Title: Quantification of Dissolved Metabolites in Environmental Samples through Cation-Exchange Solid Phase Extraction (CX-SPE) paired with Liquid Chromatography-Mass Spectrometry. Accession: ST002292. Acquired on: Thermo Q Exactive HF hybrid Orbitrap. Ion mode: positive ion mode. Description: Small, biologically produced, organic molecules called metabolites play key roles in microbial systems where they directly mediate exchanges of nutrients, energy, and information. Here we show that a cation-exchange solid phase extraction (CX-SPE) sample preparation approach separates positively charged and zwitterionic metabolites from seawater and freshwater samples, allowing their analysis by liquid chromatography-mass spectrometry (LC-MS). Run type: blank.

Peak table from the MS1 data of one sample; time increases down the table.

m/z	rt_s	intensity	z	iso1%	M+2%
180.044	1276	5.3e4	-	-	-
526.884	1276	2.6e4	-	-	-
252.928	1276	1.9e4	-	-	-
296.918	1277	6.3e4	-	-	-
162.929	1277	3.3e4	-	-	-
112.062	1277	2.1e4	-	-	-
262.872	1277	2.1e4	-	-	-
143.154	1277	1.7e4	-	-	-
250.892	1278	5.2e4	-	-	-
292.876	1278	5.2e4	-	-	-
198.001	1280	2.1e4	-	-	-
136.950	1280	1.7e4	-	-	-
123.041	1281	2.8e4	-	-	-
97.992	1282	1.3e5	-	-	-
119.040	1282	2.0e4	-	-	-
340.882	1283	8.8e4	-	-	-
202.922	1283	6.9e4	-	-	-
318.900	1283	5.9e4	-	-	-
380.900	1283	3.5e4	-	-	-
220.925	1283	2.1e4	-	-	-
374.903	1283	1.9e4	-	-	-
382.849	1283	1.8e4	-	-	-
308.886	1283	1.7e4	-	-	-
116.002	1284	1.8e4	-	-	-
220.887	1286	3.4e4	-	-	-
242.907	1286	1.7e4	-	-	-
139.123	1287	6.6e4	-	-	-
268.893	1287	3.6e4	-	-	-
180.982	1287	1.7e4	-	-	-
96.958	1289	2.7e4	-	-	-
208.939	1289	2.2e4	-	-	-
146.079	1289	1.8e4	-	-	-
116.071	1293	1.1e5	-	-	-
